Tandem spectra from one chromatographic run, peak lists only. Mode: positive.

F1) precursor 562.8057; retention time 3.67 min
215.142 (100), 151.040 (28), 223.109 (21), 183.151 (18), 251.106 (18), 120.082 (17), 216.144 (16), 155.082 (15), 214.121 (14), 70.065 (14), 129.101 (14), 143.117 (14), 179.074 (13), 186.126 (13), 380.152 (11), 180.104 (11), 86.096 (10), 132.101 (10)

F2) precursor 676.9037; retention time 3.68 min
284.200 (100), 199.183 (90), 227.178 (55), 171.078 (46), 602.331 (46), 86.097 (40), 499.788 (36), 432.224 (35), 284.164 (32), 415.199 (30), 285.203 (20), 327.242 (20), 500.291 (19), 355.236 (19), 256.168 (16), 603.336 (16), 171.115 (14), 242.151 (13)

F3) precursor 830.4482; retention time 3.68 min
589.303 (100), 830.448 (39), 590.307 (34), 511.293 (25), 320.164 (21), 263.141 (19), 327.171 (15), 270.147 (13), 398.208 (12), 568.315 (11), 483.296 (11), 242.152 (9), 540.320 (8), 171.077 (8), 155.082 (8), 591.310 (6), 188.105 (6), 370.215 (6)

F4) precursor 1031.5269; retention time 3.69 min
544.277 (100), 428.255 (39), 189.089 (39), 456.250 (37), 545.281 (26), 173.093 (25), 982.464 (23), 983.464 (21), 286.144 (21), 527.247 (18), 628.329 (16), 740.410 (16), 343.166 (15), 303.167 (15), 356.158 (14), 826.445 (14), 926.470 (14), 739.405 (14)

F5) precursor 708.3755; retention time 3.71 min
414.239 (100), 415.242 (30), 226.121 (29), 155.083 (19), 120.081 (15), 283.144 (11), 416.243 (7), 267.150 (7), 189.123 (6), 173.094 (6), 520.258 (5), 227.124 (5), 171.077 (5), 260.164 (5), 317.191 (5), 561.306 (5), 299.175 (4), 143.082 (4)

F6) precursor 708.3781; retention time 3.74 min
414.238 (100), 226.121 (21), 155.083 (20), 415.241 (19), 283.143 (8), 189.125 (7), 120.081 (6), 396.230 (6), 267.152 (6), 271.060 (5), 86.097 (5), 317.187 (4), 368.232 (4), 345.193 (4), 198.124 (3), 708.370 (3), 295.144 (3), 173.094 (3)

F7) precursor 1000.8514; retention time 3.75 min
998.574 (100), 432.225 (83), 499.790 (78), 428.182 (58), 602.330 (55), 715.418 (43), 770.338 (34), 500.289 (30), 903.002 (28), 284.163 (24), 827.363 (24), 824.373 (23), 903.508 (22), 396.191 (22), 566.299 (21), 453.216 (21), 881.415 (19), 171.078 (18)

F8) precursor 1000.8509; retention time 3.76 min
998.572 (100), 432.225 (94), 499.792 (59), 602.332 (56), 428.181 (56), 715.420 (40), 500.292 (39), 770.340 (29), 470.302 (28), 827.361 (27), 903.510 (25), 824.373 (24), 566.301 (24), 284.164 (22), 171.079 (21), 433.230 (21), 824.877 (20), 396.192 (19)

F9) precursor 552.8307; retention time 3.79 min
229.158 (100), 155.082 (58), 286.181 (39), 383.232 (34), 524.292 (18), 70.066 (16), 325.191 (15), 230.161 (15), 127.087 (14), 268.172 (13), 368.237 (11), 496.295 (11), 212.105 (10), 240.172 (10), 396.231 (9), 356.198 (9), 283.181 (8), 339.241 (8)

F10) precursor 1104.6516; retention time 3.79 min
1104.655 (100), 722.430 (83), 723.430 (38), 623.364 (27), 383.235 (17), 624.363 (12), 482.302 (9), 595.364 (9), 694.432 (9), 724.428 (9), 173.095 (8), 229.158 (8), 189.088 (7), 384.230 (7), 495.297 (6), 396.232 (6), 524.292 (5), 1101.611 (5)

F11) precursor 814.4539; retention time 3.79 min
573.309 (100), 574.310 (34), 814.454 (29), 495.297 (20), 263.143 (20), 155.083 (16), 254.154 (14), 320.166 (14), 311.175 (14), 382.211 (13), 552.314 (12), 467.300 (11), 575.313 (7), 172.111 (6), 226.155 (6), 396.230 (5), 70.065 (5), 439.238 (4)

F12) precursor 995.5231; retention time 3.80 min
357.179 (100), 414.205 (32), 428.185 (30), 432.223 (29), 155.083 (28), 189.089 (25), 260.126 (23), 499.789 (21), 415.201 (19), 655.348 (19), 173.092 (16), 715.403 (15), 358.187 (15), 602.338 (15), 171.078 (15), 500.296 (14), 954.499 (14), 147.080 (12)

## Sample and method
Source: Acinonyx jubatus
Instrument: maXis
Preparation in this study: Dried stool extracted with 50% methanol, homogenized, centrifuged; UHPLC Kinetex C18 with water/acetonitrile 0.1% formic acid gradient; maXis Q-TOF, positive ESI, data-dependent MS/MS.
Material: feces
Health: unhealthy (liver necrosis syndrome or other condition)
Data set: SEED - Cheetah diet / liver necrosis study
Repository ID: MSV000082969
